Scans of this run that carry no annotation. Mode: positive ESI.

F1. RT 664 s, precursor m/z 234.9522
{"peak_list": [[234.950,100],[232.965,10],[231.936,13],[222.938,11],[218.933,11],[217.933,11],[216.939,73],[214.915,11],[208.924,17],[204.948,12],[199.933,14],[198.929,45],[191.935,12],[168.921,10]]}

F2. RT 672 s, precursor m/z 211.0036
{"peak_list": [[194.914,13],[164.955,14],[154.960,14],[152.956,19],[142.984,63],[136.944,13],[134.980,24],[134.939,15],[133.978,100],[124.974,63],[115.968,41],[106.966,37],[97.958,40],[88.953,13]]}

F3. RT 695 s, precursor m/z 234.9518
{"peak_list": [[234.951,100],[230.927,13],[221.932,15],[216.940,71],[213.932,14],[206.934,11],[199.929,13],[198.930,56],[183.909,12],[180.918,18],[168.924,18],[160.908,12],[150.967,14],[134.942,14]]}

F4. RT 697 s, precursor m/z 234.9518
{"peak_list": [[234.951,100],[221.926,11],[217.940,12],[216.940,61],[214.953,13],[213.925,11],[199.932,11],[198.931,45],[196.929,13],[194.954,11],[194.910,10],[191.936,18],[158.926,10],[133.908,10]]}

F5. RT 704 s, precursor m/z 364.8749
{"peak_list": [[364.873,100],[354.709,15],[341.174,15],[323.877,20],[315.854,14],[305.856,22],[256.136,15],[244.168,28],[227.105,20],[209.095,21],[147.115,21],[136.064,21],[130.088,15],[129.103,30]]}

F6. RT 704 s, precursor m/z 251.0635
{"peak_list": [[235.953,19],[234.951,100],[217.939,9],[216.942,23],[214.918,8],[212.923,12],[198.930,34],[183.929,8],[173.932,10],[162.936,8],[137.044,57],[135.017,12],[120.073,9],[50.944,8]]}

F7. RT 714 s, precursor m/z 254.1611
{"peak_list": [[254.161,52],[250.933,16],[235.950,20],[234.951,100],[232.932,20],[216.944,46],[214.922,14],[200.925,19],[198.930,41],[195.113,30],[167.118,16],[138.047,16],[137.046,56],[120.079,15]]}

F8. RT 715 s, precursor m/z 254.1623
{"peak_list": [[254.161,38],[236.950,15],[234.950,81],[230.937,13],[216.940,59],[208.927,12],[198.931,65],[195.111,40],[167.119,19],[158.928,13],[138.052,12],[137.046,100],[125.070,13],[120.079,16]]}

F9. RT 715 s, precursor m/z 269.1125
{"peak_list": [[269.110,10],[256.936,11],[252.108,8],[230.882,15],[223.110,9],[221.918,10],[182.079,43],[163.066,8],[152.062,11],[139.049,17],[138.041,15],[137.045,100],[136.073,11],[119.040,11]]}

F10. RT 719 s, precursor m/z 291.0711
{"peak_list": [[291.072,48],[273.887,6],[269.915,6],[248.134,6],[243.025,6],[231.042,5],[226.115,7],[221.040,5],[169.099,5],[160.035,14],[159.028,100],[145.056,5],[110.068,8],[63.056,6]]}

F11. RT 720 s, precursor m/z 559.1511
{"peak_list": [[521.802,9],[478.352,11],[451.381,9],[425.195,9],[405.857,9],[311.911,9],[311.033,9],[293.074,12],[292.073,22],[291.070,97],[212.118,9],[181.007,13],[159.029,100],[137.042,24]]}

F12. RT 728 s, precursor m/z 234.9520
{"peak_list": [[234.953,100],[232.932,9],[217.942,13],[216.941,38],[213.938,13],[213.919,12],[198.932,64],[193.943,15],[193.009,11],[158.929,17],[152.060,10],[136.934,11],[136.064,12],[133.911,11]]}

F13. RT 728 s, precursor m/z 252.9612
{"peak_list": [[252.961,29],[235.952,15],[234.950,100],[232.931,14],[218.937,13],[216.939,71],[214.914,16],[213.923,24],[198.929,61],[182.085,16],[172.969,20],[138.961,13],[137.045,37],[129.107,14]]}

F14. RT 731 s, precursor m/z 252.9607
{"peak_list": [[252.961,48],[250.937,11],[236.948,21],[235.953,18],[234.951,100],[217.932,10],[216.940,71],[213.923,16],[203.913,12],[199.930,12],[198.932,55],[180.923,13],[172.976,17],[137.045,35]]}

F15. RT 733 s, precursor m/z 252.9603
{"peak_list": [[252.959,34],[236.958,35],[235.949,14],[234.950,100],[232.933,12],[230.929,14],[216.941,66],[214.916,12],[213.920,16],[198.927,35],[194.897,10],[163.961,20],[140.915,10],[137.045,58]]}

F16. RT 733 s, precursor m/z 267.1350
{"peak_list": [[234.016,5],[233.111,5],[231.096,5],[212.915,6],[197.026,6],[180.946,7],[154.982,5],[153.061,7],[152.057,100],[137.050,5],[135.030,13],[120.082,28],[117.058,6],[80.068,6]]}

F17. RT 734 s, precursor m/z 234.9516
{"peak_list": [[234.952,100],[216.941,35],[213.938,17],[208.926,12],[203.941,9],[200.947,15],[198.929,45],[196.894,9],[169.928,8],[167.919,9],[160.908,8],[158.928,11],[148.919,8],[110.068,8]]}

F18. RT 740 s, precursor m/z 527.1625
{"peak_list": [[506.827,10],[480.787,9],[463.799,9],[462.285,8],[460.867,8],[441.505,8],[433.699,9],[350.873,13],[308.081,8],[276.078,14],[275.077,100],[224.027,8],[160.029,11],[159.028,70]]}

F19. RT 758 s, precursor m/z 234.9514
{"peak_list": [[234.952,100],[216.940,35],[214.919,13],[209.953,9],[208.924,10],[198.935,28],[193.951,11],[183.924,10],[178.920,9],[176.941,11],[173.931,9],[168.925,10],[165.946,10],[161.919,10]]}

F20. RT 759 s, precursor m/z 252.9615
{"peak_list": [[252.960,32],[236.951,13],[235.950,16],[234.953,100],[232.925,13],[230.928,11],[216.941,87],[213.926,11],[200.945,11],[198.932,48],[177.910,13],[173.933,13],[172.964,12],[163.964,12]]}

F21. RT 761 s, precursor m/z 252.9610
{"peak_list": [[252.962,16],[236.952,6],[234.952,100],[232.928,6],[230.929,8],[217.944,10],[216.943,27],[212.912,6],[208.929,7],[198.932,27],[195.913,8],[182.941,7],[172.967,9],[158.924,6]]}

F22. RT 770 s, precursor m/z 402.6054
{"peak_list": [[359.182,22],[358.180,100],[346.138,11],[265.033,10],[220.097,15],[175.088,35],[173.074,13],[171.080,11],[171.057,21],[154.073,12],[143.115,12],[140.105,17],[122.058,15],[102.037,11]]}

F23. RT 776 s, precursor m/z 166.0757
{"peak_list": [[163.961,9],[155.956,16],[154.959,15],[149.064,10],[142.986,9],[133.980,39],[131.049,20],[125.983,16],[124.972,14],[121.085,23],[120.080,100],[115.970,18],[106.963,14],[103.055,74]]}

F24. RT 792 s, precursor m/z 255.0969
{"peak_list": [[252.957,40],[250.947,14],[248.949,14],[239.937,21],[236.947,13],[235.952,17],[234.949,100],[230.937,17],[221.928,12],[217.936,18],[216.941,31],[213.922,15],[198.927,29],[156.078,12]]}

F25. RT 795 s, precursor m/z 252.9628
{"peak_list": [[252.960,34],[236.943,17],[235.957,14],[234.950,100],[230.929,12],[221.924,9],[217.943,9],[216.939,44],[214.917,10],[200.921,12],[198.930,35],[158.926,9],[136.076,8],[129.107,10]]}

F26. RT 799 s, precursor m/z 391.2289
{"peak_list": [[391.230,100],[385.225,22],[315.162,34],[284.129,37],[244.132,27],[226.120,37],[216.128,25],[213.161,26],[186.126,27],[185.165,83],[173.137,27],[141.104,55],[130.082,26],[129.102,85]]}

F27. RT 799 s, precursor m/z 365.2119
{"peak_list": [[356.706,14],[356.203,26],[355.192,16],[337.165,14],[333.185,20],[300.192,16],[284.123,23],[213.160,62],[193.943,12],[185.165,100],[185.089,29],[157.098,13],[147.113,23],[130.090,21]]}

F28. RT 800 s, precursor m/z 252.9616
{"peak_list": [[252.961,23],[235.946,10],[234.950,100],[232.925,11],[221.922,10],[218.945,12],[217.941,10],[216.940,26],[200.924,8],[198.929,38],[195.908,10],[173.975,7],[158.932,9],[154.955,7]]}

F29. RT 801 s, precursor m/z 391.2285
{"peak_list": [[391.227,100],[385.224,42],[284.121,30],[246.181,27],[226.118,34],[216.100,30],[213.158,58],[185.165,75],[185.094,36],[169.099,30],[157.099,39],[147.113,34],[141.101,54],[129.103,52]]}

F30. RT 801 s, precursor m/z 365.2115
{"peak_list": [[365.211,88],[356.705,28],[356.205,24],[333.177,24],[284.123,16],[262.140,49],[244.128,12],[213.160,60],[186.167,17],[185.166,100],[185.092,16],[157.096,23],[147.114,13],[141.100,14]]}

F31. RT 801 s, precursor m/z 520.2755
{"peak_list": [[520.276,100],[507.516,10],[356.141,10],[352.197,15],[350.215,11],[251.150,10],[240.138,11],[237.136,20],[223.159,9],[220.104,9],[209.140,12],[166.059,21],[164.118,9],[110.070,18]]}

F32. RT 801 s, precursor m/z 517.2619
{"peak_list": [[511.274,54],[421.840,33],[388.178,33],[350.213,42],[290.171,35],[237.131,100],[234.142,34],[220.107,36],[209.150,38],[199.102,39],[166.062,49],[164.120,34],[129.103,75],[110.071,46]]}

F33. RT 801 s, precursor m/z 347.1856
{"peak_list": [[347.183,24],[345.176,25],[341.179,34],[335.179,28],[295.148,100],[286.141,28],[251.151,36],[237.134,63],[234.145,25],[220.110,30],[212.140,55],[166.059,36],[129.101,41],[110.071,38]]}

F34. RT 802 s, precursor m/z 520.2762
{"peak_list": [[520.277,100],[363.186,9],[356.145,15],[350.214,11],[328.147,10],[251.153,13],[240.134,15],[237.135,54],[234.146,14],[227.102,11],[223.159,10],[166.061,27],[129.102,24],[110.071,14]]}

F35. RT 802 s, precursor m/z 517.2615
{"peak_list": [[515.299,38],[514.300,39],[471.247,73],[470.742,97],[345.167,39],[251.143,51],[237.135,94],[227.102,51],[223.156,38],[209.138,39],[171.109,42],[166.058,100],[129.103,94],[110.072,75]]}

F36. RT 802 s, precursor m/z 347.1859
{"peak_list": [[345.177,33],[341.180,35],[295.146,100],[286.141,41],[240.136,24],[237.135,69],[234.140,30],[220.108,30],[212.139,58],[203.130,21],[166.062,33],[129.102,50],[110.072,31],[106.049,20]]}

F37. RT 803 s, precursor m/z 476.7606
{"peak_list": [[476.758,100],[415.170,7],[412.686,13],[387.178,7],[314.187,7],[251.152,8],[237.130,9],[230.112,8],[220.108,10],[199.115,13],[157.099,8],[129.100,19],[111.066,9],[110.071,21]]}

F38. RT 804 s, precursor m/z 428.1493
{"peak_list": [[428.150,100],[421.983,12],[417.976,10],[403.096,13],[360.072,11],[357.818,16],[355.855,12],[331.117,11],[270.041,14],[210.070,15],[184.003,15],[175.087,10],[173.073,19],[140.016,14]]}

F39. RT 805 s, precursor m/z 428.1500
{"peak_list": [[428.149,100],[365.083,21],[355.162,14],[270.040,22],[253.911,14],[207.054,21],[195.041,13],[173.076,27],[164.056,24],[152.085,15],[152.056,17],[140.016,45],[129.101,20],[114.034,17]]}

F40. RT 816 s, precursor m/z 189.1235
{"peak_list": [[189.122,29],[174.965,5],[162.973,5],[157.942,4],[152.948,4],[150.942,4],[144.119,7],[143.118,69],[133.105,4],[132.102,100],[131.958,5],[126.950,4],[88.956,5]]}

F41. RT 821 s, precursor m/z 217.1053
{"peak_list": [[217.104,100],[200.946,12],[191.940,14],[183.948,9],[176.073,9],[175.936,9],[174.988,9],[173.933,16],[173.912,9],[172.909,9],[167.995,8],[146.990,11],[135.100,8],[118.922,9]]}

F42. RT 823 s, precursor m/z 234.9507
{"peak_list": [[234.950,100],[232.154,13],[218.940,11],[216.940,58],[201.920,14],[200.940,18],[198.931,46],[183.913,10],[182.942,13],[180.922,16],[168.924,11],[158.922,10],[120.079,16],[107.049,11]]}

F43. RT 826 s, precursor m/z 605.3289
{"peak_list": [[605.330,100],[603.289,12],[598.777,10],[477.733,10],[432.350,10],[325.185,10],[279.144,12],[251.159,11],[237.140,19],[227.108,19],[199.114,16],[186.080,11],[166.060,14],[129.104,11]]}

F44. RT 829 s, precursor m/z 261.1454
{"peak_list": [[261.149,6],[245.930,4],[244.934,7],[244.137,17],[243.135,100],[234.950,4],[226.940,3],[225.119,6],[199.933,4],[198.130,6],[197.130,51],[132.102,16],[129.063,4],[102.057,3]]}

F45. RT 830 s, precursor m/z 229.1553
{"peak_list": [[229.157,28],[205.938,7],[194.906,8],[193.966,8],[191.941,9],[190.948,7],[188.107,7],[181.105,7],[174.945,7],[173.931,9],[173.080,100],[144.100,12],[117.075,9],[116.070,27]]}

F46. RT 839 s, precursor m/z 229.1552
{"peak_list": [[229.154,42],[212.915,10],[201.942,8],[200.945,8],[194.912,7],[191.942,8],[185.957,7],[185.166,6],[182.937,9],[174.986,8],[173.078,7],[164.925,9],[155.917,8],[116.070,100]]}

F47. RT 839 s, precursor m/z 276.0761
{"peak_list": [[276.076,18],[257.969,22],[252.966,16],[236.945,18],[235.953,29],[234.952,100],[225.040,11],[217.942,12],[216.941,29],[198.932,41],[170.061,10],[162.932,13],[142.061,9],[110.074,10]]}

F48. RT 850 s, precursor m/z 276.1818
{"peak_list": [[276.179,16],[258.963,10],[257.966,9],[254.962,9],[252.959,31],[235.955,12],[234.953,100],[217.939,11],[216.939,38],[198.930,36],[182.950,8],[180.949,14],[175.080,10],[152.956,9]]}

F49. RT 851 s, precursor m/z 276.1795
{"peak_list": [[276.181,37],[257.967,23],[252.963,23],[236.950,12],[235.952,27],[234.950,100],[230.933,13],[217.937,21],[216.942,35],[213.921,12],[198.930,50],[194.906,16],[180.948,21],[134.938,14]]}

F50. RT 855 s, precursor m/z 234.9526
{"peak_list": [[234.951,100],[232.927,11],[231.944,13],[218.940,14],[217.946,11],[216.943,22],[214.917,11],[200.938,12],[198.930,52],[197.909,11],[191.944,11],[185.929,10],[180.921,10],[168.930,13]]}

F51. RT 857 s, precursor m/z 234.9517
{"peak_list": [[234.953,100],[231.948,16],[216.942,34],[214.918,11],[209.951,11],[208.924,11],[201.941,12],[200.928,11],[198.932,61],[191.947,14],[186.944,14],[182.938,11],[180.919,11],[158.929,23]]}

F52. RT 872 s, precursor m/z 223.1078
{"peak_list": [[223.105,30],[199.928,7],[184.970,7],[180.949,11],[177.101,22],[170.970,7],[167.088,10],[166.960,17],[166.087,100],[150.083,7],[134.947,7],[121.083,12],[120.081,70],[103.055,29]]}

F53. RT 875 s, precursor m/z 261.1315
{"peak_list": [[261.132,100],[244.937,11],[235.952,4],[234.955,6],[232.937,4],[226.944,3],[216.942,3],[207.899,3],[199.928,3],[198.932,3],[194.910,6],[158.929,3],[133.977,3],[124.969,4]]}

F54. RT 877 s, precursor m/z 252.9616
{"peak_list": [[252.958,24],[236.948,20],[235.947,20],[234.952,100],[218.931,16],[216.942,61],[214.920,14],[213.924,15],[202.959,16],[199.927,10],[198.932,21],[180.919,9],[176.894,10],[145.954,11]]}

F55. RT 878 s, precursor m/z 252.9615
{"peak_list": [[252.959,30],[239.936,10],[236.954,10],[235.944,19],[234.951,100],[230.927,11],[217.937,11],[216.941,39],[214.914,11],[213.920,10],[203.916,11],[199.925,10],[198.929,25],[145.949,11]]}

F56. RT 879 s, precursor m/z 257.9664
{"peak_list": [[252.963,32],[250.932,30],[248.944,30],[236.947,32],[235.946,26],[234.951,100],[232.924,32],[216.940,75],[214.916,34],[212.919,24],[208.921,30],[199.941,24],[198.930,65],[140.915,28]]}

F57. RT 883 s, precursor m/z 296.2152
{"peak_list": [[296.217,100],[288.077,9],[287.075,11],[280.111,9],[261.924,10],[238.180,9],[234.914,9],[230.943,9],[214.923,13],[177.989,10],[170.962,9],[158.925,12],[158.117,10],[137.043,13]]}

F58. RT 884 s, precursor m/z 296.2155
{"peak_list": [[296.214,100],[276.912,5],[260.922,9],[254.936,4],[253.016,4],[250.948,7],[238.176,5],[232.925,12],[222.938,5],[215.026,4],[214.915,9],[158.119,6],[142.137,7],[116.069,4]]}

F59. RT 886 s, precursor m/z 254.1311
{"peak_list": [[236.950,14],[235.953,16],[234.950,100],[232.926,8],[221.925,7],[217.937,9],[216.940,38],[213.921,12],[208.926,7],[203.918,14],[199.920,10],[198.934,29],[185.903,8],[158.928,9]]}

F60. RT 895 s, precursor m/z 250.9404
{"peak_list": [[234.951,100],[232.933,17],[230.924,10],[221.921,9],[217.938,18],[216.939,30],[215.097,9],[214.922,10],[212.916,13],[203.996,15],[200.945,12],[198.930,20],[194.914,14],[172.965,11]]}

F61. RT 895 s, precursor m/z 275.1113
{"peak_list": [[275.108,42],[257.965,16],[252.960,12],[236.951,11],[235.954,9],[234.951,100],[222.945,9],[217.942,9],[216.941,43],[213.923,10],[212.920,11],[198.930,34],[194.908,8],[180.953,14]]}

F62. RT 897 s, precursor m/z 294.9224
{"peak_list": [[278.905,21],[269.918,33],[267.193,42],[260.901,24],[259.771,22],[258.967,21],[238.174,38],[236.028,21],[232.928,30],[219.053,24],[158.927,43],[158.118,100],[116.070,40],[98.097,26]]}

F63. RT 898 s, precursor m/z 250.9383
{"peak_list": [[236.967,9],[234.951,100],[230.929,16],[217.943,11],[216.942,79],[212.918,16],[208.921,11],[205.986,10],[203.997,19],[198.930,30],[182.932,14],[180.925,10],[169.029,10],[116.934,8]]}

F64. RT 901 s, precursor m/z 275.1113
{"peak_list": [[275.111,100],[252.964,4],[236.947,3],[235.950,8],[234.953,30],[232.932,2],[230.931,3],[218.940,3],[217.105,5],[216.941,15],[214.915,2],[199.926,2],[198.930,12],[180.923,3]]}

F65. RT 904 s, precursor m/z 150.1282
{"peak_list": [[150.128,48],[136.106,12],[135.104,100],[134.943,15],[134.097,24],[128.022,7],[124.974,7],[121.091,6],[121.028,5],[120.083,19],[116.934,13],[110.970,4],[99.975,6]]}

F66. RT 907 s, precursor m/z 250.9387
{"peak_list": [[235.955,14],[234.952,100],[230.930,13],[217.941,17],[216.941,48],[212.919,12],[203.911,9],[200.946,17],[198.931,54],[191.935,9],[176.900,12],[172.969,13],[163.958,10],[136.951,11]]}

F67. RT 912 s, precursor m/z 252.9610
{"peak_list": [[252.958,23],[239.937,25],[235.956,16],[234.953,100],[219.083,11],[218.950,22],[216.940,66],[214.914,16],[201.955,14],[198.929,48],[176.936,20],[140.916,11],[133.908,11],[120.080,13]]}

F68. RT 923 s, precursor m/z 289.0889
{"peak_list": [[289.089,100],[261.050,14],[250.921,9],[243.044,10],[237.916,8],[232.128,8],[223.032,9],[182.057,8],[174.021,12],[170.066,8],[164.915,7],[157.018,8],[156.013,8],[110.070,13]]}

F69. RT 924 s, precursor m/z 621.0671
{"peak_list": [[619.316,20],[619.189,21],[618.928,26],[546.810,17],[244.131,16],[240.131,34],[230.113,21],[226.116,36],[215.133,19],[208.112,17],[187.072,24],[183.147,18],[129.100,100],[106.050,26]]}

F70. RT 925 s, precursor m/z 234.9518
{"peak_list": [[234.953,100],[230.929,26],[216.939,32],[208.936,12],[201.941,12],[198.931,58],[194.945,12],[191.940,13],[182.936,23],[181.912,12],[180.917,13],[173.930,15],[158.936,19],[140.922,17]]}

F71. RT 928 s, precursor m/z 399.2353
{"peak_list": [[399.236,100],[369.841,7],[359.345,7],[358.987,6],[356.169,6],[355.440,7],[325.662,7],[301.897,9],[286.147,18],[251.116,10],[243.872,7],[240.150,10],[226.121,7],[209.096,22]]}

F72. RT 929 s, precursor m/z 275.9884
{"peak_list": [[257.971,11],[252.963,11],[236.944,5],[235.952,12],[234.952,100],[218.940,6],[217.940,5],[216.974,5],[216.942,34],[213.920,5],[199.926,4],[198.931,41],[168.927,7],[152.955,5]]}

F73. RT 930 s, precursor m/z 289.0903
{"peak_list": [[289.091,100],[267.901,2],[265.830,2],[255.100,3],[237.877,3],[231.085,12],[230.913,2],[228.063,2],[218.046,3],[210.927,2],[208.026,3],[194.905,2],[193.942,4],[166.087,4]]}

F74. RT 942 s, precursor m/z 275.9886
{"peak_list": [[257.969,23],[254.956,8],[252.963,18],[236.953,13],[234.952,100],[232.929,11],[231.930,9],[217.942,16],[216.942,34],[213.927,8],[198.930,40],[196.036,12],[180.953,9],[158.927,9]]}

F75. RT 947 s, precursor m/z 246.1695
{"peak_list": [[246.169,100],[240.926,10],[239.940,11],[234.956,10],[230.929,14],[222.072,10],[221.926,14],[215.026,9],[212.919,16],[203.913,11],[187.097,26],[182.022,8],[144.105,9],[129.073,8]]}

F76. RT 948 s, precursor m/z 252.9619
{"peak_list": [[252.961,21],[236.947,15],[235.950,8],[234.951,100],[227.948,7],[218.945,9],[216.941,61],[214.922,7],[213.924,8],[201.926,7],[199.926,11],[198.930,24],[172.966,15],[133.980,7]]}

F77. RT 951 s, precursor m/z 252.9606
{"peak_list": [[252.962,18],[236.949,12],[235.958,12],[234.951,100],[230.930,14],[221.926,12],[217.938,9],[216.937,35],[214.919,11],[213.920,9],[212.919,10],[198.933,11],[176.940,10],[165.974,8]]}

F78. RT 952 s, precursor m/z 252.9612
{"peak_list": [[252.958,16],[236.954,22],[235.950,13],[234.951,100],[232.932,13],[230.930,13],[216.942,65],[198.929,54],[195.915,13],[182.935,9],[172.968,11],[163.961,9],[158.927,9],[121.993,11]]}

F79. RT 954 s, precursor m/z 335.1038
{"peak_list": [[335.109,100],[322.049,8],[314.921,8],[312.933,13],[309.116,10],[294.916,20],[276.905,7],[258.902,16],[233.077,9],[189.043,9],[177.047,11],[176.903,8],[173.124,9],[133.018,10]]}

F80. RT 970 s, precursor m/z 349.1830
{"peak_list": [[349.184,100],[339.868,7],[329.893,8],[321.380,7],[314.137,6],[302.892,7],[299.899,12],[290.898,6],[272.876,6],[254.879,7],[239.935,6],[230.925,9],[202.123,7],[194.914,9]]}

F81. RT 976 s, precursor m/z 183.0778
{"peak_list": [[183.078,100],[161.063,14],[145.012,5],[142.984,15],[141.954,10],[138.959,5],[134.939,7],[133.979,23],[124.974,9],[122.941,5],[115.969,11],[106.961,11],[100.994,7],[95.024,5]]}

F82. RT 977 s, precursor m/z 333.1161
{"peak_list": [[333.116,100],[312.934,6],[299.903,14],[294.917,14],[288.155,6],[286.895,8],[279.883,11],[276.122,11],[275.110,27],[272.884,8],[258.896,10],[254.885,9],[224.072,8],[194.909,7]]}

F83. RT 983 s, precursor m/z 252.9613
{"peak_list": [[252.959,26],[239.936,9],[235.951,18],[235.009,10],[234.950,100],[232.931,18],[230.927,9],[219.940,10],[217.935,10],[216.938,29],[214.920,12],[198.931,31],[176.941,9],[163.966,12]]}

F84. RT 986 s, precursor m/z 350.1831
{"peak_list": [[327.883,43],[299.901,100],[291.899,41],[291.076,56],[290.896,56],[269.924,40],[263.146,61],[221.074,62],[177.041,91],[159.034,78],[151.026,39],[144.085,42],[133.016,91],[115.007,63]]}

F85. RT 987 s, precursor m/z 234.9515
{"peak_list": [[234.950,100],[230.932,9],[222.938,9],[216.941,31],[213.936,9],[209.953,9],[208.941,8],[202.956,8],[200.948,11],[198.930,19],[186.936,11],[182.936,9],[176.940,9],[173.934,8]]}

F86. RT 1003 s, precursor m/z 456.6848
{"peak_list": [[456.683,100],[437.864,14],[434.693,14],[432.853,10],[406.180,11],[394.830,19],[388.840,14],[368.867,14],[354.810,10],[341.112,11],[330.106,10],[321.381,15],[305.123,20],[298.125,13]]}

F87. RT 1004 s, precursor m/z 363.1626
{"peak_list": [[363.162,100],[329.876,8],[325.084,8],[323.874,12],[320.747,7],[312.083,7],[311.890,9],[306.861,7],[305.156,30],[303.862,8],[298.374,7],[297.880,7],[290.911,8],[256.178,10]]}

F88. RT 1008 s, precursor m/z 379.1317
{"peak_list": [[379.129,100],[336.879,10],[329.890,13],[327.885,9],[319.876,8],[290.886,10],[278.123,9],[277.093,16],[247.080,9],[233.071,8],[221.067,9],[189.049,17],[159.032,12],[145.016,10]]}

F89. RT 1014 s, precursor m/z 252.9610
{"peak_list": [[252.959,25],[250.938,11],[248.941,14],[236.951,16],[235.950,10],[234.950,100],[232.926,9],[216.940,32],[214.917,18],[199.936,14],[198.928,24],[196.905,8],[192.937,12],[177.905,8]]}

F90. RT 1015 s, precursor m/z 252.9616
{"peak_list": [[252.961,16],[236.947,21],[235.947,16],[234.952,100],[230.938,10],[221.928,12],[216.942,53],[213.923,12],[203.945,15],[198.927,26],[176.942,10],[158.926,12],[156.974,11],[118.938,11]]}

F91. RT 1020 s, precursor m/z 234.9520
{"peak_list": [[234.951,100],[216.942,44],[200.946,20],[198.964,11],[198.932,41],[191.939,13],[182.938,10],[173.935,12],[168.923,12],[158.924,11],[156.974,12],[152.948,14],[150.915,10],[116.938,14]]}

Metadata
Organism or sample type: Homo sapiens
Mass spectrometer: maXis
Study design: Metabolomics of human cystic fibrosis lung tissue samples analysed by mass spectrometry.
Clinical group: cystic fibrosis
Material: lung tissue
Method: maXis instrument
Title: CysticFibrosis LungTissue
Accession: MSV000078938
